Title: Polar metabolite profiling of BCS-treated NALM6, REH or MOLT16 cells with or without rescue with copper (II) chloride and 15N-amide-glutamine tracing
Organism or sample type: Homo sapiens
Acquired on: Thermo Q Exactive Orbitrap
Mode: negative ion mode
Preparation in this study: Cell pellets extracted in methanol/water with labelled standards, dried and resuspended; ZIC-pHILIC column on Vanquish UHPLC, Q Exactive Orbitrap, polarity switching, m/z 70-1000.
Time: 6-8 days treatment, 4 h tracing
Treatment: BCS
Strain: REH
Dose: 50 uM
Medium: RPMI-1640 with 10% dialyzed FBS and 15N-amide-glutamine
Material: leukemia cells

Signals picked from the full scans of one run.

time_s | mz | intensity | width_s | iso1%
465 | 117.021 | 6.9e5 | 16 | -
465 | 76.970 | 4.9e5 | 16 | -
465 | 189.023 | 4.3e5 | 9 | -
465 | 102.020 | 4.3e5 | 15 | -
465 | 88.988 | 4.0e5 | 16 | -
465 | 189.053 | 4.0e5 | 16 | -
465 | 95.980 | 3.1e5 | 15 | -
465 | 96.960 | 3.0e5 | 15 | -
465 | 151.998 | 2.6e5 | 7 | -
465 | 132.032 | 1.9e5 | 15 | -
465 | 96.978 | 1.8e5 | 10 | -
466 | 231.990 | 1.9e5 | 4 | -
466 | 219.176 | 1.7e5 | 9 | -
467 | 261.981 | 1.9e5 | 10 | -
468 | 790.938 | 1.6e6 | 6 | 34
468 | 215.021 | 2.1e5 | 28 | -
468 | 232.974 | 1.8e5 | 4 | -
468 | 395.172 | 1.6e5 | 13 | -
469 | 383.048 | 2.6e6 | 7 | 12
469 | 106.042 | 2.4e6 | 6 | -
469 | 87.009 | 2.4e6 | 16 | -
469 | 115.005 | 1.8e6 | 16 | -
469 | 209.031 | 1.6e6 | 16 | -
469 | 85.030 | 1.2e6 | 15 | -
469 | 119.037 | 1.1e6 | 16 | -
469 | 233.031 | 9.6e5 | 16 | -
469 | 218.032 | 6.9e5 | 10 | -
469 | 401.058 | 6.8e5 | 7 | 17
469 | 71.014 | 6.4e5 | 18 | -
469 | 229.978 | 6.3e5 | 16 | -
469 | 161.011 | 6.1e5 | 16 | -
469 | 86.025 | 5.8e5 | 16 | -
469 | 103.004 | 5.6e5 | 16 | -
469 | 91.030 | 5.4e5 | 6 | -
469 | 128.001 | 5.3e5 | 9 | -
469 | 83.014 | 5.1e5 | 15 | -
469 | 106.997 | 4.9e5 | 13 | -
469 | 398.058 | 4.8e5 | 16 | 8
469 | 107.038 | 4.0e5 | 4 | -
469 | 133.016 | 4.0e5 | 15 | -
469 | 189.006 | 3.9e5 | 10 | -
469 | 185.988 | 3.8e5 | 15 | -
469 | 136.053 | 3.5e5 | 4 | -
469 | 72.993 | 3.0e5 | 16 | -
469 | 364.053 | 2.9e5 | 19 | -
469 | 381.032 | 2.8e5 | 7 | -
469 | 145.053 | 2.8e5 | 7 | -
469 | 95.025 | 2.4e5 | 13 | -
469 | 82.030 | 2.3e5 | 15 | -
469 | 116.985 | 2.2e5 | 7 | -
469 | 134.038 | 2.1e5 | 10 | -
469 | 160.027 | 2.0e5 | 7 | -
469 | 294.084 | 2.0e5 | 15 | -
469 | 226.998 | 1.8e5 | 6 | -
469 | 131.000 | 1.8e5 | 7 | -
469 | 84.009 | 1.7e5 | 6 | -
469 | 124.053 | 1.7e5 | 15 | -
469 | 245.031 | 1.6e5 | 14 | -
470 | 390.037 | 7.2e5 | 14 | -
470 | 419.066 | 2.9e5 | 12 | -
471 | 159.031 | 2.6e5 | 12 | -
472 | 323.063 | 1.9e6 | 13 | 14
472 | 409.044 | 1.6e6 | 6 | 12
472 | 390.050 | 1.6e6 | 6 | 12
472 | 406.044 | 1.5e6 | 6 | 16
472 | 257.031 | 1.3e6 | 11 | 11
472 | 382.966 | 8.7e5 | 13 | -
472 | 201.042 | 6.8e5 | 16 | -
472 | 382.064 | 6.4e5 | 15 | -
472 | 408.060 | 6.2e5 | 4 | -
472 | 192.053 | 6.1e5 | 16 | -
472 | 243.052 | 6.0e5 | 9 | 16
472 | 304.049 | 5.0e5 | 13 | -
472 | 505.066 | 4.9e5 | 6 | -
472 | 389.054 | 4.8e5 | 5 | -
472 | 291.009 | 4.7e5 | 5 | -
472 | 259.046 | 4.7e5 | 16 | -
472 | 331.049 | 4.6e5 | 8 | 10
472 | 262.058 | 4.3e5 | 10 | -
472 | 305.052 | 4.1e5 | 15 | -
472 | 405.048 | 3.5e5 | 9 | -
472 | 424.055 | 3.3e5 | 6 | -
472 | 427.054 | 3.3e5 | 4 | -
472 | 523.076 | 3.1e5 | 6 | -
472 | 294.994 | 2.9e5 | 16 | -
472 | 405.061 | 2.6e5 | 5 | -
472 | 230.068 | 2.6e5 | 16 | -
472 | 587.997 | 2.5e5 | 26 | -
472 | 422.005 | 2.4e5 | 7 | 7
472 | 286.057 | 2.3e5 | 8 | -
472 | 335.063 | 2.0e5 | 15 | -
472 | 217.017 | 2.0e5 | 15 | -
472 | 425.058 | 2.0e5 | 10 | -
472 | 409.026 | 2.0e5 | 9 | -
472 | 192.041 | 2.0e5 | 13 | -
472 | 347.044 | 1.9e5 | 5 | -
472 | 229.036 | 1.9e5 | 9 | -
472 | 625.950 | 1.8e5 | 18 | -
472 | 493.066 | 1.8e5 | 6 | -
472 | 421.044 | 1.8e5 | 5 | -
472 | 330.047 | 1.8e5 | 9 | -
472 | 365.054 | 1.7e5 | 18 | -
472 | 225.041 | 1.6e5 | 3 | -
472 | 372.972 | 1.6e5 | 11 | -
472 | 549.989 | 1.6e5 | 9 | -
474 | 131.020 | 9.2e5 | 6 | -
474 | 381.080 | 4.4e5 | 15 | 17
474 | 151.998 | 2.5e5 | 7 | -
475 | 403.061 | 8.6e5 | 9 | 20
475 | 229.987 | 5.1e5 | 5 | -
475 | 272.090 | 1.8e5 | 6 | -
478 | 234.063 | 2.6e5 | 15 | -
478 | 357.095 | 1.8e5 | 3 | -
480 | 87.009 | 1.1e6 | 4 | -
480 | 99.009 | 8.4e5 | 6 | -
482 | 362.055 | 2.5e6 | 5 | 11
482 | 305.033 | 1.5e6 | 5 | -
482 | 409.044 | 1.3e6 | 3 | 12
482 | 390.050 | 1.3e6 | 3 | -
482 | 477.070 | 1.3e6 | 5 | 19
482 | 433.080 | 1.2e6 | 6 | 15
482 | 382.966 | 9.4e5 | 6 | 21
482 | 406.044 | 8.2e5 | 3 | 13
482 | 377.053 | 8.1e5 | 6 | -
482 | 375.038 | 7.7e5 | 6 | -
482 | 335.018 | 6.9e5 | 4 | -
482 | 361.058 | 6.4e5 | 6 | -
482 | 327.048 | 6.3e5 | 11 | -
482 | 390.038 | 6.3e5 | 4 | -
482 | 465.071 | 4.6e5 | 3 | -
482 | 336.075 | 4.4e5 | 3 | -
482 | 379.034 | 3.9e5 | 6 | -
482 | 461.075 | 3.9e5 | 4 | -
482 | 333.029 | 3.9e5 | 6 | -
482 | 304.037 | 3.9e5 | 4 | -
482 | 275.998 | 3.8e5 | 6 | -
482 | 432.084 | 3.6e5 | 4 | -
482 | 334.058 | 3.5e5 | 5 | -
482 | 303.036 | 3.5e5 | 6 | -
482 | 345.028 | 3.4e5 | 3 | -
482 | 393.050 | 3.2e5 | 7 | -
482 | 323.044 | 3.2e5 | 4 | -
482 | 495.081 | 3.2e5 | 3 | -
482 | 287.053 | 3.1e5 | 13 | -
482 | 379.068 | 3.0e5 | 12 | -
482 | 374.042 | 2.9e5 | 4 | -
482 | 351.039 | 2.9e5 | 7 | -
482 | 405.049 | 2.7e5 | 6 | -
482 | 347.044 | 2.5e5 | 4 | -
482 | 449.076 | 2.5e5 | 4 | -
482 | 270.008 | 2.4e5 | 6 | -
482 | 424.055 | 2.4e5 | 4 | -
482 | 422.005 | 2.3e5 | 4 | -
482 | 350.055 | 2.1e5 | 4 | -
482 | 578.932 | 2.1e5 | 4 | -
482 | 504.083 | 2.1e5 | 6 | -
482 | 419.066 | 2.0e5 | 4 | -
482 | 376.033 | 1.9e5 | 6 | -
482 | 458.904 | 1.8e5 | 6 | -
482 | 325.999 | 1.7e5 | 4 | -
482 | 255.063 | 1.7e5 | 11 | -
482 | 348.039 | 1.7e5 | 9 | -
482 | 403.033 | 1.6e5 | 6 | -
483 | 229.987 | 2.4e6 | 3 | 15
483 | 790.939 | 2.0e6 | 6 | 38
483 | 364.992 | 1.3e6 | 6 | -
483 | 276.988 | 9.9e5 | 3 | -
483 | 586.994 | 7.4e5 | 4 | -
483 | 275.980 | 7.0e5 | 3 | -
483 | 426.938 | 6.5e5 | 6 | -
483 | 273.977 | 5.9e5 | 3 | -
483 | 110.993 | 5.5e5 | 12 | -
483 | 260.993 | 5.5e5 | 4 | 13
483 | 303.975 | 5.1e5 | 3 | -
483 | 346.078 | 4.6e5 | 11 | -
483 | 275.014 | 4.0e5 | 4 | -
483 | 274.001 | 3.2e5 | 3 | -
483 | 232.975 | 3.2e5 | 3 | -
483 | 228.014 | 2.9e5 | 3 | -
483 | 416.948 | 2.2e5 | 3 | -
483 | 242.982 | 2.1e5 | 3 | -
483 | 227.006 | 2.1e5 | 3 | -
483 | 233.982 | 2.0e5 | 3 | -
483 | 261.982 | 2.0e5 | 7 | -
483 | 410.961 | 1.8e5 | 5 | 20
483 | 625.950 | 1.7e5 | 4 | -
486 | 133.016 | 2.2e6 | 6 | -
486 | 87.009 | 1.6e6 | 4 | -
486 | 101.025 | 1.5e6 | 4 | -
486 | 111.010 | 1.3e6 | 10 | -
486 | 99.009 | 1.3e6 | 6 | -
486 | 206.032 | 1.2e6 | 10 | -
486 | 209.031 | 1.1e6 | 12 | -
486 | 115.005 | 7.3e5 | 6 | -
486 | 350.976 | 6.1e5 | 6 | -
486 | 112.990 | 4.8e5 | 4 | -
486 | 118.016 | 4.1e5 | 6 | -
486 | 218.031 | 3.4e5 | 4 | -
486 | 178.993 | 3.2e5 | 4 | -
486 | 119.037 | 2.5e5 | 6 | -
